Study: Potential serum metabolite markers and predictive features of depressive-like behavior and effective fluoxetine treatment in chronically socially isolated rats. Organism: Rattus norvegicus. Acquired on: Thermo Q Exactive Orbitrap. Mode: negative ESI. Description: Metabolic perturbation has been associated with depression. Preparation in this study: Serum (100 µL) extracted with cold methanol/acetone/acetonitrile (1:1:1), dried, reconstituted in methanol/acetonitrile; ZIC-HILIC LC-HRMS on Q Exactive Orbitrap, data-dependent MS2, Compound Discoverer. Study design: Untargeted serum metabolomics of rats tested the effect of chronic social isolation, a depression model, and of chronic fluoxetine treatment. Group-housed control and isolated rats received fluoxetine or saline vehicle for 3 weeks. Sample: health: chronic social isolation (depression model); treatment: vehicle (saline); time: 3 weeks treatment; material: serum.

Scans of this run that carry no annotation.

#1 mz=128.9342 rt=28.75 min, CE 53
large (> 25 %)	64.0127; 84.9438; 91.9742; 98.7486; 118.7783

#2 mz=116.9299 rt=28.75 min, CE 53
large (> 25 %)	99.9268; 116.9303
small (≤ 25 %)	51.3027; 51.8792; 53.4301; 54.5577; 55.7697; 71.5956; 77.7246; 81.2403

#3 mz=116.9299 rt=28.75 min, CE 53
large (> 25 %)	52.9029; 53.6668; 56.2827; 58.5840; 67.3095

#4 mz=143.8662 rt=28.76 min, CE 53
large (> 25 %)	56.5610; 62.3654; 67.8142; 77.6428; 91.6162; 118.7691

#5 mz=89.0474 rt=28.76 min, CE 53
large (> 25 %)	71.0139; 87.0093

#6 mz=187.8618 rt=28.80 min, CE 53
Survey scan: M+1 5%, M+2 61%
large (> 25 %)	61.9883; 141.8690; 159.8796
small (≤ 25 %)	50.0668

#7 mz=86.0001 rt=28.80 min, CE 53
large (> 25 %)	53.4912; 54.4397; 59.0903; 60.3149; 63.5942; 71.8297; 73.8403; 86.0002

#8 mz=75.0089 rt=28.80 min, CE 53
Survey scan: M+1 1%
large (> 25 %)	75.0092
small (≤ 25 %)	55.0407; 56.6579; 65.5531; 68.8933; 70.3313

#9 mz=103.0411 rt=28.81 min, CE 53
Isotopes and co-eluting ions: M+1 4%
large (> 25 %)	59.0137; 61.0321; 63.4452; 70.7274; 71.5131; 82.7724; 103.0412

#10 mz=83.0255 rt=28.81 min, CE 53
large (> 25 %)	54.6852; 54.8424; 55.8080; 55.9181; 73.0276; 75.2003; 80.2797; 80.6691; 83.0254

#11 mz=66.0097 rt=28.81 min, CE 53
large (> 25 %)	66.0097
small (≤ 25 %)	56.3633

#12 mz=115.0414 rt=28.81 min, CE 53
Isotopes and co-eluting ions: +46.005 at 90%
large (> 25 %)	56.6073; 69.0787; 69.7605; 73.7982; 74.5576; 91.0558; 93.1916; 94.3441; 109.4556

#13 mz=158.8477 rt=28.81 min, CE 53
large (> 25 %)	69.4702; 86.1301; 101.7968; 107.7267; 120.0722; 121.8731; 125.7121

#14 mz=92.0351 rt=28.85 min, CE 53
large (> 25 %)	92.0353
small (≤ 25 %)	50.8169; 51.9753; 58.8352; 68.2668; 86.6480

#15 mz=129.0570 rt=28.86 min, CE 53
large (> 25 %)	51.4103; 55.7367; 56.6457; 59.6396; 63.5788; 63.8222; 73.0553; 84.9434; 92.7014; 126.3250

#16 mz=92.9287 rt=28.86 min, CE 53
large (> 25 %)	62.1958; 65.9985; 71.1180; 72.4881; 74.5714; 84.8732

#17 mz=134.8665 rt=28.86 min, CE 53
large (> 25 %)	98.7971; 134.8669
small (≤ 25 %)	50.2696; 79.4784

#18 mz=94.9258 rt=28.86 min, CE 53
large (> 25 %)	56.2928; 66.1717; 84.9922

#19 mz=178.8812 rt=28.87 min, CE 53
large (> 25 %)	57.9755; 72.7733; 82.2427; 85.3067; 92.4375
small (≤ 25 %)	56.4436

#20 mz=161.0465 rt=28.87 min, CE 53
large (> 25 %)	50.6676; 54.3454; 61.3863; 91.9651

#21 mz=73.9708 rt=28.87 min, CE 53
large (> 25 %)	53.1551; 72.3738

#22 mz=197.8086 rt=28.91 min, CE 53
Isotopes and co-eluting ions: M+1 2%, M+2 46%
large (> 25 %)	160.8432; 162.8404; 197.8088
small (≤ 25 %)	58.0498; 58.9064; 77.0907; 88.8901

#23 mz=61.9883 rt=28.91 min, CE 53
large (> 25 %)	61.9883

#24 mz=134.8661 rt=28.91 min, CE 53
large (> 25 %)	117.9343; 121.8908; 134.8669

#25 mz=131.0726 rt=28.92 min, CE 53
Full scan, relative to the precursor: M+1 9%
large (> 25 %)	61.1966; 66.7600; 69.1501; 76.9406; 81.8607; 126.4581

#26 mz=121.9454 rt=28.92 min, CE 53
large (> 25 %)	56.7883; 61.9883
small (≤ 25 %)	53.4745; 54.2264; 66.3347; 75.2789

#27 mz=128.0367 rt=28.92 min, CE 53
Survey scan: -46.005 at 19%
large (> 25 %)	54.1177; 54.5614; 60.4052; 60.9727; 104.2298

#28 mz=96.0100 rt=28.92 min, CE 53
large (> 25 %)	50.0033; 68.0102; 68.0139

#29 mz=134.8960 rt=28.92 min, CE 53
large (> 25 %)	54.0925; 56.7621; 84.4641; 108.9657; 134.8965

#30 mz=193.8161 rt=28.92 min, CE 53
large (> 25 %)	53.0754; 59.8946; 184.8605; 191.1628

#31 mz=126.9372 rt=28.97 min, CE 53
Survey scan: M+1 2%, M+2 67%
large (> 25 %)	52.8085; 59.1136; 60.2256; 72.5276; 74.6221; 82.9464; 90.5266; 91.9749; 110.0370

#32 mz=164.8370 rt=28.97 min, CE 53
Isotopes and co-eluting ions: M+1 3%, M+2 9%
large (> 25 %)	58.5155; 62.1474; 68.2090; 108.5939; 125.1388; 164.8373

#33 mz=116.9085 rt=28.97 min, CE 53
large (> 25 %)	99.9268
small (≤ 25 %)	59.8987; 110.9679

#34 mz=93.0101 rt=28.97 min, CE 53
large (> 25 %)	60.0154; 65.0142; 93.0102

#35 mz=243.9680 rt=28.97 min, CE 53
large (> 25 %)	53.9193; 60.3795; 61.9883; 89.6095; 99.9270; 127.4122; 141.5276; 155.3524; 173.4596

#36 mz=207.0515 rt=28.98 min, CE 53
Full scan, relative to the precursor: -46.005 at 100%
large (> 25 %)	64.9203; 80.4128; 110.5164

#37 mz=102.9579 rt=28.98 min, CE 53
large (> 25 %)	50.7294; 52.9465; 57.0342; 67.4587; 75.3292; 76.7789; 91.9734

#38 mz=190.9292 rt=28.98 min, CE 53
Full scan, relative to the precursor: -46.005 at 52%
large (> 25 %)	67.3083; 73.9446; 97.7940; 98.9256; 122.9289

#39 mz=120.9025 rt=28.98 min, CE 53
large (> 25 %)	69.7394; 88.1506; 92.1927

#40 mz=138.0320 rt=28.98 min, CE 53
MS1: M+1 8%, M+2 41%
large (> 25 %)	50.5078; 60.8840; 73.9001; 79.0722; 91.2343; 99.3819; 100.5360; 109.4282; 125.3954

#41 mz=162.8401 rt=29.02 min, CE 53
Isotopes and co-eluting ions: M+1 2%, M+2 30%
large (> 25 %)	162.8400
small (≤ 25 %)	55.6691; 69.0316; 76.7072; 78.1187; 97.2524; 103.3053; 103.3124

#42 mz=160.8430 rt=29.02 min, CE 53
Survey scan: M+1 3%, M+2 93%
large (> 25 %)	160.8430
small (≤ 25 %)	55.8375; 71.9303; 82.3753; 102.5458; 109.5268; 116.3127

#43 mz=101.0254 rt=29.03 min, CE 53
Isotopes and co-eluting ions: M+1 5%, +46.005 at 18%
large (> 25 %)	54.4140; 68.4179; 68.5064; 72.8121; 76.1398; 82.7337; 91.3051; 91.9735; 94.7066; 98.8773

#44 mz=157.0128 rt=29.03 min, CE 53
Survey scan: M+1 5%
large (> 25 %)	51.9254; 89.0250; 91.9734; 117.1543

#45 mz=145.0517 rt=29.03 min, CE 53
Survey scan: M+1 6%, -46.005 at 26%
large (> 25 %)	53.8790; 54.7728; 56.8716; 58.5657; 69.8849; 94.1339; 102.2550; 103.9631

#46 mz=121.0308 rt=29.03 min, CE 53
large (> 25 %)	54.5388; 58.7187; 59.7779; 63.4413; 64.5174; 70.7248; 85.5237; 89.1655; 114.3700; 121.0310

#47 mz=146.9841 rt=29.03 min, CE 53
large (> 25 %)	61.9882
small (≤ 25 %)	89.0253; 97.2388; 97.6888

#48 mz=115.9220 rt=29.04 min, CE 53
large (> 25 %)	50.1670; 55.4933; 58.8879; 76.7620; 78.5882; 107.9978

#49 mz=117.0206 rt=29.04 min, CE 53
large (> 25 %)	99.9267
small (≤ 25 %)	52.0811; 73.0298

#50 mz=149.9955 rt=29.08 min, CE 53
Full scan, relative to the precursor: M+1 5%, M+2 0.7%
large (> 25 %)	52.1260; 58.8423; 72.9536; 75.7290; 77.2860; 93.3210; 106.0061; 130.6826

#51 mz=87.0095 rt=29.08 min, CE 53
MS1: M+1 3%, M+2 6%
large (> 25 %)	50.0107; 50.1772; 61.9402; 87.0098

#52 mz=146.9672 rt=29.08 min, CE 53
large (> 25 %)	61.9883
small (≤ 25 %)	85.6089; 91.9731

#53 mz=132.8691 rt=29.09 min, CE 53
large (> 25 %)	55.8809; 56.2786; 103.9235; 132.8695

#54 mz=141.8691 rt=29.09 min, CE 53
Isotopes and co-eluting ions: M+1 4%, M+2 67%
large (> 25 %)	56.0228; 64.0974; 91.9745; 103.0537; 108.8767

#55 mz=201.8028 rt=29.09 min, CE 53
large (> 25 %)	51.1467; 55.5784; 63.0592; 65.4621; 83.3148; 85.4453; 86.9481; 107.2713; 164.8377

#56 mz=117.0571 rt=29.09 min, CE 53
large (> 25 %)	79.8913; 99.9269
small (≤ 25 %)	101.0412

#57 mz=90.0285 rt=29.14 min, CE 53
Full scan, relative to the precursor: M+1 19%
large (> 25 %)	90.0284
small (≤ 25 %)	51.7174; 51.8327; 55.7472

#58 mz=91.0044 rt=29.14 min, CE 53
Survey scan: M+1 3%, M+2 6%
large (> 25 %)	54.6817; 59.2695; 60.4098

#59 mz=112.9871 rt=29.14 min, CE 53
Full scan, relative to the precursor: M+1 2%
large (> 25 %)	68.9958
small (≤ 25 %)	63.8863; 67.7497; 72.7109; 87.7002; 92.7139; 95.1542

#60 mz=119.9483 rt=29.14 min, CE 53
large (> 25 %)	61.9883
small (≤ 25 %)	78.1538; 80.5861; 95.7736

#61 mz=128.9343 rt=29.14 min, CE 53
large (> 25 %)	54.7430; 70.8308; 72.0813; 80.9582; 84.9436; 105.3246; 113.8281

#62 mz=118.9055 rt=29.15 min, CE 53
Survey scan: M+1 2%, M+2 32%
large (> 25 %)	55.8582; 56.4065; 68.5523; 71.0727; 72.6547; 108.8886

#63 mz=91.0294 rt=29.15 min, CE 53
large (> 25 %)	74.3261; 75.8698; 91.0296

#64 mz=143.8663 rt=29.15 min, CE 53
large (> 25 %)	56.2431; 56.9262; 59.4653; 68.3349; 76.9726; 117.0376

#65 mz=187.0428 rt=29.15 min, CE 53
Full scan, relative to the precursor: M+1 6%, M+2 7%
large (> 25 %)	73.0748; 91.9757; 115.0221; 187.0428

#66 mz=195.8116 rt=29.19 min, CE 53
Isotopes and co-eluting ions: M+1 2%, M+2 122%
large (> 25 %)	160.8432; 195.8119
small (≤ 25 %)	53.0674; 161.1248

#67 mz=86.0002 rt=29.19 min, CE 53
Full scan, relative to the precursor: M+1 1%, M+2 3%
large (> 25 %)	51.9309; 60.1502; 66.7765; 68.1355; 68.4276; 86.0002

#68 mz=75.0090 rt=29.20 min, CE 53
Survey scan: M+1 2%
large (> 25 %)	61.5884; 66.7559; 69.8501; 75.0091

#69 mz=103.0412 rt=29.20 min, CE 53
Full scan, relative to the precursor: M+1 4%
large (> 25 %)	60.0350; 73.0300; 95.1243; 95.8887

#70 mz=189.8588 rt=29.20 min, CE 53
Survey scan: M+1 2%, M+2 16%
large (> 25 %)	61.9883; 63.2616; 73.5715; 77.4456; 79.2378; 89.7822; 94.2582; 143.8657; 161.7586; 161.8768

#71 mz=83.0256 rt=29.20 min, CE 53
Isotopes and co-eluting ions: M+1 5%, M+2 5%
large (> 25 %)	54.3788; 56.5253; 83.0255

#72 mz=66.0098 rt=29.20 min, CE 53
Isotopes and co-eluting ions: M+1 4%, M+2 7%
large (> 25 %)	66.0097

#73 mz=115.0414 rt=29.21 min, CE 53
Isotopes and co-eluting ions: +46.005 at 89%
large (> 25 %)	59.6860; 72.8838; 75.1526; 84.8733; 86.3606; 112.1132

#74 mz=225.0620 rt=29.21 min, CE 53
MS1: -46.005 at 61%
large (> 25 %)	77.6394; 82.2167; 82.7051; 218.6428

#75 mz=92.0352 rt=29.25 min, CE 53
large (> 25 %)	92.0356
small (≤ 25 %)	55.4394; 57.5058; 65.4078; 70.1624

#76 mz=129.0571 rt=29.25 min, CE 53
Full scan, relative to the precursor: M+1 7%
large (> 25 %)	53.2924; 54.5179; 61.7541; 77.2593; 84.9435; 85.1031; 113.1241

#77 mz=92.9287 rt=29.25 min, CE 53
large (> 25 %)	62.4359; 62.4909; 64.2602; 91.3094

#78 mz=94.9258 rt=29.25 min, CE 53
large (> 25 %)	51.1942; 62.3514; 72.5627; 75.1261; 75.4167

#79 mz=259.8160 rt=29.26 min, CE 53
large (> 25 %)	69.9171; 74.0345; 77.0700; 84.0978

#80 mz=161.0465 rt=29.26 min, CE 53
large (> 25 %)	56.0703; 93.3737; 150.6905

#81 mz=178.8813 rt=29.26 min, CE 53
large (> 25 %)	57.9755; 60.0543; 108.0490; 110.1179; 114.9378; 176.0387
small (≤ 25 %)	64.9030

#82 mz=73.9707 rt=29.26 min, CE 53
large (> 25 %)	50.2864; 50.8887; 59.0285; 59.5231; 60.4078; 61.9771; 62.3112; 63.8938; 67.5628; 68.7115

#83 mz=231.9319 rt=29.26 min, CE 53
large (> 25 %)	63.0979; 70.2912; 90.4360; 91.9743; 140.5060; 229.6637

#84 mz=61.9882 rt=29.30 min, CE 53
large (> 25 %)	61.9883

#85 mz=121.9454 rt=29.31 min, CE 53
large (> 25 %)	61.9882
small (≤ 25 %)	53.8846; 55.1321; 57.1153; 66.3722; 95.2208; 103.2359

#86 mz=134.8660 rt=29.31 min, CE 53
large (> 25 %)	56.1819; 61.3757; 73.7261; 80.7254; 128.0479; 134.8670

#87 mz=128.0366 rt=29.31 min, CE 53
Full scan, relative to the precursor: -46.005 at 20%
large (> 25 %)	59.1024; 87.1005; 101.0641; 109.7933; 122.9596

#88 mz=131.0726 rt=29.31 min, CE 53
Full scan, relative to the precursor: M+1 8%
large (> 25 %)	69.9259; 71.1854; 74.4512; 78.2124; 79.6232; 115.9077; 131.0733

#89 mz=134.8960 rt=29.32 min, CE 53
large (> 25 %)	55.9784; 79.9942; 85.1191; 111.0896; 134.8961

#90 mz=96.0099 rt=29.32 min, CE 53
large (> 25 %)	50.8710; 55.2511; 55.6261; 57.6613; 65.4749; 66.5060; 68.0141; 73.3583

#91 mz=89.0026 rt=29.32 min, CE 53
large (> 25 %)	71.0139; 87.0094

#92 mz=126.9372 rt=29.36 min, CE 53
large (> 25 %)	50.0646; 51.8962; 58.7396; 59.9039; 62.8470; 75.1751; 93.6613

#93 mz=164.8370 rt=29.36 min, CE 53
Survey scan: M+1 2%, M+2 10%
large (> 25 %)	50.4755; 64.7347; 102.1737; 109.9978; 122.3749; 140.0018; 164.8374

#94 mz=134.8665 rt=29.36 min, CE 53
large (> 25 %)	99.9266; 134.8669
small (≤ 25 %)	63.0341

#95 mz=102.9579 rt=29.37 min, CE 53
large (> 25 %)	56.4439; 66.8890; 90.7879; 95.9617; 96.3384

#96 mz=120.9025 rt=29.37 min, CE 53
large (> 25 %)	57.6838; 71.9783; 89.0378; 91.9744

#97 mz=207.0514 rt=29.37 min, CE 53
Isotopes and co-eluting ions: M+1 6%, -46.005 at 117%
large (> 25 %)	52.9571; 54.4475; 68.5453; 71.4976; 72.0807; 77.5144; 108.9010; 199.4516

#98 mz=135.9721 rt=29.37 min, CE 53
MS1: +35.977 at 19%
large (> 25 %)	58.0162; 74.0043; 77.0531; 84.1101; 86.1107; 119.8825

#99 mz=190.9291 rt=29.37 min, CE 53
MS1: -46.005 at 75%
large (> 25 %)	67.2087

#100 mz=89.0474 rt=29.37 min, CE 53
large (> 25 %)	71.0140; 72.9933; 87.0093
